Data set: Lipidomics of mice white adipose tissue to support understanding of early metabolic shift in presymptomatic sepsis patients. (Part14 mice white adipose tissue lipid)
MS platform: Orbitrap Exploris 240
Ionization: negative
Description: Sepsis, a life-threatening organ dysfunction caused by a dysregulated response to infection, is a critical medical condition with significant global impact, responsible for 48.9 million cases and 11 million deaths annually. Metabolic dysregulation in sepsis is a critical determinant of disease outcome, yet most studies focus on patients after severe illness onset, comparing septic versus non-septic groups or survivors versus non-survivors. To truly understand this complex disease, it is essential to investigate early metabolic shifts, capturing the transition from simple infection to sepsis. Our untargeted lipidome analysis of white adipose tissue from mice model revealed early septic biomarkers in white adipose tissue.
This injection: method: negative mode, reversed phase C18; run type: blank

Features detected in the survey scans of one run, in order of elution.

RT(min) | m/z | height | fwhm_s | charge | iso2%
4.05 | 342.825 | 2.2e4 | 19 | - | -
4.06 | 504.115 | 2.3e4 | 4 | - | -
4.06 | 353.200 | 2.2e4 | 14 | - | -
4.08 | 309.895 | 3.1e4 | 11 | - | -
4.08 | 452.845 | 2.6e4 | 40 | - | -
4.09 | 227.931 | 2.2e4 | 18 | - | -
4.10 | 608.192 | 2.8e4 | 16 | - | -
4.12 | 241.883 | 2.7e4 | 84 | - | -
4.12 | 367.907 | 2.3e4 | 14 | - | -
4.13 | 427.858 | 4.6e4 | 35 | - | -
4.14 | 720.003 | 5.1e4 | 4 | 1 | -
4.14 | 728.035 | 3.7e4 | 3 | - | -
4.16 | 718.006 | 4.4e4 | 4 | - | -
4.17 | 739.156 | 2.6e4 | 3 | - | -
4.17 | 758.082 | 2.3e4 | 3 | - | -
4.18 | 748.052 | 3.8e4 | 3 | 1 | 106
4.19 | 366.905 | 4.0e4 | 9 | - | -
4.19 | 247.983 | 3.1e4 | 14 | - | -
4.19 | 304.940 | 2.7e4 | 18 | - | -
4.19 | 281.854 | 2.2e4 | 7 | - | -
4.19 | 304.870 | 2.2e4 | 5 | - | -
4.21 | 660.825 | 2.3e4 | 7 | - | -
4.22 | 389.891 | 2.8e4 | 52 | - | -
4.22 | 517.833 | 2.3e4 | 11 | - | -
4.23 | 446.846 | 2.9e4 | 48 | - | -
4.23 | 634.761 | 2.5e4 | 9 | - | -
4.26 | 309.174 | 2.6e4 | 9 | - | -
4.26 | 580.339 | 2.5e4 | 3 | - | -
4.26 | 569.846 | 2.2e4 | 9 | - | -
4.27 | 551.799 | 2.6e4 | 25 | - | -
4.27 | 342.824 | 2.5e4 | 16 | - | -
4.30 | 526.849 | 2.5e4 | 12 | - | -
4.31 | 396.891 | 2.4e4 | 25 | - | -
4.31 | 635.759 | 2.4e4 | 20 | - | -
4.35 | 644.786 | 2.5e4 | 21 | - | -
4.37 | 514.834 | 2.5e4 | 12 | - | -
4.37 | 703.748 | 2.5e4 | 9 | - | -
4.38 | 753.965 | 4.4e4 | 8 | 1 | -
4.38 | 437.814 | 2.9e4 | 7 | - | -
4.38 | 784.050 | 2.3e4 | 8 | - | -
4.40 | 221.850 | 2.4e4 | 20 | - | -
4.41 | 212.911 | 5.0e4 | 5 | - | -
4.41 | 342.008 | 2.3e4 | 5 | - | -
4.42 | 466.161 | 2.4e4 | 32 | - | -
4.42 | 569.846 | 2.4e4 | 17 | - | -
4.42 | 384.875 | 2.3e4 | 18 | - | -
4.43 | 560.819 | 3.1e4 | 13 | - | -
4.43 | 492.898 | 2.8e4 | 7 | - | -
4.43 | 384.161 | 2.5e4 | 6 | - | -
4.43 | 304.903 | 2.4e4 | 7 | - | -
4.43 | 222.028 | 2.4e4 | 20 | - | -
4.43 | 227.494 | 2.2e4 | 73 | - | -
4.43 | 385.892 | 2.2e4 | 8 | - | -
4.45 | 346.881 | 3.1e4 | 50 | - | -
4.45 | 211.949 | 2.4e4 | 10 | - | -
4.46 | 617.226 | 2.4e4 | 29 | - | -
4.47 | 479.801 | 2.2e4 | 9 | - | -
4.48 | 238.858 | 2.6e4 | 27 | - | -
4.48 | 566.146 | 2.3e4 | 14 | - | -
4.48 | 452.845 | 2.3e4 | 16 | - | -
4.49 | 722.795 | 2.6e4 | 21 | - | -
4.53 | 564.344 | 5.3e4 | 5 | - | -
4.53 | 544.184 | 3.2e4 | 64 | - | -
4.53 | 535.289 | 2.2e4 | 15 | - | -
4.54 | 576.175 | 2.7e4 | 13 | - | -
4.54 | 405.864 | 2.2e4 | 17 | - | -
4.55 | 491.829 | 2.7e4 | 31 | - | -
4.55 | 329.085 | 2.3e4 | 24 | - | -
4.56 | 763.993 | 2.6e4 | 3 | - | -
4.57 | 622.857 | 2.7e4 | 40 | - | -
4.58 | 703.748 | 2.4e4 | 13 | - | -
4.59 | 306.919 | 3.4e4 | 8 | - | -
4.62 | 628.807 | 2.3e4 | 7 | - | -
4.63 | 227.932 | 2.6e4 | 31 | - | -
4.63 | 371.840 | 2.2e4 | 15 | - | -
4.65 | 768.791 | 3.4e4 | 9 | - | -
4.65 | 608.193 | 2.9e4 | 18 | - | -
4.65 | 525.866 | 2.3e4 | 9 | - | -
4.65 | 331.979 | 2.2e4 | 29 | - | -
4.65 | 204.980 | 2.2e4 | 23 | - | -
4.65 | 491.360 | 2.2e4 | 9 | - | -
4.66 | 247.840 | 3.3e4 | 59 | - | -
4.66 | 354.913 | 2.7e4 | 55 | - | -
4.66 | 248.849 | 2.6e4 | 15 | - | -
4.66 | 395.908 | 2.4e4 | 27 | - | -
4.66 | 551.800 | 2.3e4 | 5 | - | -
4.66 | 631.817 | 2.2e4 | 7 | - | -
4.67 | 213.871 | 3.5e4 | 6 | - | -
4.67 | 506.134 | 2.3e4 | 6 | - | -
4.67 | 500.141 | 2.2e4 | 5 | - | -
4.68 | 359.871 | 2.6e4 | 12 | - | -
4.69 | 290.934 | 3.2e4 | 45 | - | -
4.69 | 635.760 | 2.9e4 | 16 | - | -
4.69 | 304.940 | 2.6e4 | 45 | - | -
4.69 | 446.830 | 2.3e4 | 10 | - | -
4.69 | 306.909 | 2.2e4 | 4 | - | -
4.71 | 437.814 | 2.3e4 | 8 | - | -
4.71 | 229.882 | 2.3e4 | 3 | - | -
4.73 | 254.924 | 2.4e4 | 3 | - | -
4.76 | 566.835 | 3.4e4 | 14 | - | -
